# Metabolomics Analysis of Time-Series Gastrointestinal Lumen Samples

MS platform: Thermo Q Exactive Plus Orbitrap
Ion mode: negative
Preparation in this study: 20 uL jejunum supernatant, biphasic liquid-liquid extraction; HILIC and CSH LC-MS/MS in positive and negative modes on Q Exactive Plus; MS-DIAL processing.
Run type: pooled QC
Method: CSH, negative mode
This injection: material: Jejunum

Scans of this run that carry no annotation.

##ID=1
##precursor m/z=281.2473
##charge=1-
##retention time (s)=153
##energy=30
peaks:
#1 70.3099/1
#2 281.2473/100

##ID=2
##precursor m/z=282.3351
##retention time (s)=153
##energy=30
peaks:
#1 70.5609/100

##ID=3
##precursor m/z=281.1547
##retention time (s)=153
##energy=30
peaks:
#1 281.1559/1
#2 281.1713/1
#3 281.2474/100
#4 281.3049/1
#5 281.3201/1

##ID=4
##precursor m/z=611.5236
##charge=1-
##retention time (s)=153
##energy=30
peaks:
#1 281.2475/100

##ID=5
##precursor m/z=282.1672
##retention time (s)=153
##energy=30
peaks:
#1 70.5608/100

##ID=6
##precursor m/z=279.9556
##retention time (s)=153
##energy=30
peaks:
#1 77.5367/18
#2 82.4719/21
#3 114.4395/19
#4 198.2760/100
#5 204.5336/22
#6 269.2170/25

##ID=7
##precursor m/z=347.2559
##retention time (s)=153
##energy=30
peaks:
#1 281.2474/100
#2 282.2514/5

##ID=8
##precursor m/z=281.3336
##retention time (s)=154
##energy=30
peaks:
#1 281.1736/1
#2 281.1907/1
#3 281.2473/100
#4 281.3226/1
#5 281.3409/1

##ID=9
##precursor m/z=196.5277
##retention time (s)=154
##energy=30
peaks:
#1 80.2316/85
#2 95.8068/96
#3 106.7417/100

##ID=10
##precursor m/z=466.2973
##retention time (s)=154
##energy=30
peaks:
#1 281.2474/100

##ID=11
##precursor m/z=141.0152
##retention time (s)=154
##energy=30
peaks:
#1 107.5219/71
#2 109.7790/62
#3 123.7152/59
#4 141.0190/100

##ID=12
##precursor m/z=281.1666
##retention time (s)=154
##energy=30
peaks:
#1 281.1740/1
#2 281.1905/1
#3 281.2474/100
#4 281.3415/1

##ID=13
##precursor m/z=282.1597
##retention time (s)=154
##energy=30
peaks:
#1 70.5608/100

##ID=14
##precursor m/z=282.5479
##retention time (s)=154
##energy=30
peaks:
#1 70.5608/100

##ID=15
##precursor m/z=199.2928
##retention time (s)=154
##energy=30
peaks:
#1 126.9837/100

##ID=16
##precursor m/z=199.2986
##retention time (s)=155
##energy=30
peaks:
#1 139.0386/89
#2 180.9420/100

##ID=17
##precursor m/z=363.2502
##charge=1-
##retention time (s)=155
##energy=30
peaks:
#1 281.2473/100
#2 363.2505/17

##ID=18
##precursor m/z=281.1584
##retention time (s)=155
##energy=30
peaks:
#1 70.3100/100

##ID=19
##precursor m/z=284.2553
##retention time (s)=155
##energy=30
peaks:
#1 71.0623/1
#2 284.2564/100

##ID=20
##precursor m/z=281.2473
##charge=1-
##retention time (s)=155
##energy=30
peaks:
#1 70.3100/1
#2 281.2474/100

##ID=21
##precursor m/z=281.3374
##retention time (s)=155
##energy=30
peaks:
#1 281.1510/1
#2 281.2473/100
#3 281.3051/1
#4 281.3220/1

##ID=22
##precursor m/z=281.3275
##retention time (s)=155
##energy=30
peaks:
#1 281.1714/1
#2 281.2473/100
#3 281.3044/1

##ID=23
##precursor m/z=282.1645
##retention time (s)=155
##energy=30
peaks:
#1 282.1550/1
#2 282.2507/100
#3 282.3098/1
#4 282.3251/1

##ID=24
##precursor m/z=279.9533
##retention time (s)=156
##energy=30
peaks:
#1 89.2377/26
#2 113.9270/24
#3 199.3081/100

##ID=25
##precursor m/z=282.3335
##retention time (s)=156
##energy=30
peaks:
#1 70.5609/100

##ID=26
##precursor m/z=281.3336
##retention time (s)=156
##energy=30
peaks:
#1 70.3100/100

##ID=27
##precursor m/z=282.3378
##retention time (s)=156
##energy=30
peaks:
#1 70.5608/100

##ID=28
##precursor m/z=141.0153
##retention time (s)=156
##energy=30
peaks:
#1 105.4068/71
#2 109.3164/56
#3 126.7389/68
#4 141.0192/100

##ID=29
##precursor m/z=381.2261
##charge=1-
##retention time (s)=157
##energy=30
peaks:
#1 98.9703/65
#2 281.2475/100
#3 282.2507/9
#4 283.2538/16

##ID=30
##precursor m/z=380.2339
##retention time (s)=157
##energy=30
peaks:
#1 281.2472/33
#2 282.2509/100

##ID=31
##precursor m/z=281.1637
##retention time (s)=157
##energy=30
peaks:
#1 70.3100/100

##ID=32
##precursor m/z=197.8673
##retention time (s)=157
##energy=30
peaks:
#1 112.0734/59
#2 132.0804/63
#3 134.0959/100
#4 170.1221/51

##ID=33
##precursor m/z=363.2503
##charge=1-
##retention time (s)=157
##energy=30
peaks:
#1 281.2474/100
#2 363.2503/17

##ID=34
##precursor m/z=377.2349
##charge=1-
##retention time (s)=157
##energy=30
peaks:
#1 281.2474/100

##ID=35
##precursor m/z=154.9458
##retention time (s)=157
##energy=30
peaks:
#1 96.0212/1
#2 124.9423/1
#3 151.0698/1
#4 154.9458/100

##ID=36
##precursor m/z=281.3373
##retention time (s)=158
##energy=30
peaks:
#1 197.7712/100

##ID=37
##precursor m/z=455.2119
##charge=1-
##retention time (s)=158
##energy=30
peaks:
#1 154.9457/66
#2 172.9564/100
#3 281.2475/17

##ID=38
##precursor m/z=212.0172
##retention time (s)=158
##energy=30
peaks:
#1 92.0489/29
#2 136.0420/23
#3 140.9998/32
#4 146.0959/45
#5 148.1115/100
#6 156.0107/24

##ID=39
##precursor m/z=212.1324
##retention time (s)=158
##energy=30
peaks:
#1 92.0489/34
#2 136.0420/24
#3 140.9998/35
#4 146.0960/45
#5 148.1115/100
#6 156.0110/21

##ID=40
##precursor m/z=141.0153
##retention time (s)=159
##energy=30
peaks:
#1 72.3691/51
#2 80.1740/53
#3 101.4161/53
#4 114.9495/64
#5 130.8243/50
#6 141.0190/100

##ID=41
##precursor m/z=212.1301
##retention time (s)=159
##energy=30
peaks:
#1 92.0490/32
#2 134.0265/4
#3 136.0421/24
#4 140.9997/38
#5 146.0959/45
#6 148.1115/100
#7 156.0108/22
#8 212.1329/7

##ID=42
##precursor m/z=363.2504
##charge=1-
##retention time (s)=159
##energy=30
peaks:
#1 281.2474/100
#2 363.2501/18

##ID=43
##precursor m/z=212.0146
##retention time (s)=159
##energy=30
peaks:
#1 92.0489/30
#2 136.0421/22
#3 140.9998/32
#4 146.0959/49
#5 148.1116/100
#6 156.0110/20

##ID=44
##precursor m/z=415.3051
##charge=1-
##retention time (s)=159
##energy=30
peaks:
#1 304.2061/36
#2 314.8727/100
#3 332.8845/16
#4 347.8731/15
#5 378.8635/28

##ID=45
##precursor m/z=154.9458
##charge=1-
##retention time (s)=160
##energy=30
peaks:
#1 141.0836/1
#2 154.9458/100

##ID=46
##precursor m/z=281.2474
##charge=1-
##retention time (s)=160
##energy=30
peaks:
#1 70.3099/1
#2 281.2473/100

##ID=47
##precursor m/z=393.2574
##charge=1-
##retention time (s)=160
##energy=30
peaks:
#1 142.0125/55
#2 159.9053/57
#3 201.1177/100
#4 274.8811/64
#5 314.8721/100

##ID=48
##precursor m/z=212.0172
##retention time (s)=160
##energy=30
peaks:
#1 92.0490/31
#2 134.0266/5
#3 136.0421/21
#4 141.0000/30
#5 146.0958/48
#6 148.1115/100
#7 156.0107/20

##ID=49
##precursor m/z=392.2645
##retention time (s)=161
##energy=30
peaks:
#1 93.9631/63
#2 123.9749/76
#3 171.1501/65
#4 201.1153/90
#5 234.8984/72
#6 299.9865/60
#7 304.2047/59
#8 332.2686/100

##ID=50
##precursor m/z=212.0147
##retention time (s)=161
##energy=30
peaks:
#1 92.0489/33
#2 134.0265/6
#3 136.0420/24
#4 140.9998/33
#5 146.0958/54
#6 148.1116/100
#7 156.0111/22

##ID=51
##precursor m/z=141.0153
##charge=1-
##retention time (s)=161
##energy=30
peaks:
#1 71.0362/64
#2 71.0666/74
#3 75.9857/70
#4 81.9154/73
#5 85.9037/100
#6 89.0521/76
#7 91.9634/70
#8 94.0925/79
#9 94.9732/65
#10 95.9301/75
#11 107.0182/68
#12 110.8876/81
#13 134.8715/74
#14 135.8205/73

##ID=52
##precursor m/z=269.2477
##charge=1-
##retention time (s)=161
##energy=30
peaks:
#1 269.1785/1
#2 269.2475/100
#3 269.3173/1
#4 269.3350/1

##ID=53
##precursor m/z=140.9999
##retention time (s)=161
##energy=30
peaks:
#1 73.1376/98
#2 74.1837/99
#3 116.1767/100

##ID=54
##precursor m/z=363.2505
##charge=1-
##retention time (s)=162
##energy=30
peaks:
#1 281.2474/100
#2 363.2501/17

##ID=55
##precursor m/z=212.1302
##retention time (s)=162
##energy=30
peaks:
#1 92.0490/32
#2 136.0422/25
#3 140.9998/32
#4 146.0958/48
#5 148.1116/100
#6 156.0107/20

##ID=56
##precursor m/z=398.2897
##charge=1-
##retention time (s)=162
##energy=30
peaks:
#1 77.9675/50
#2 151.8457/67
#3 255.9034/100
#4 304.2051/64

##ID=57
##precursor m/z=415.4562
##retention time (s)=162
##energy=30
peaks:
#1 93.5366/71
#2 169.3932/75
#3 173.5962/76
#4 202.6352/86
#5 202.9558/100
#6 208.4330/79
#7 281.2489/100
#8 288.4085/99
#9 294.9745/90

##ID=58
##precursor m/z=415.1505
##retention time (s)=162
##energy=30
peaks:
#1 73.1573/20
#2 99.5488/20
#3 190.6330/18
#4 197.4784/100
#5 304.2148/28

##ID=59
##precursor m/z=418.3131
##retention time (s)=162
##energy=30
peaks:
#1 73.8715/81
#2 79.9787/100
#3 124.2420/82
#4 276.5144/95

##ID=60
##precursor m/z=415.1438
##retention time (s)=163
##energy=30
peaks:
#1 73.4267/85
#2 112.4663/92
#3 119.6988/89
#4 227.5604/100
#5 274.9393/86
#6 336.7448/85
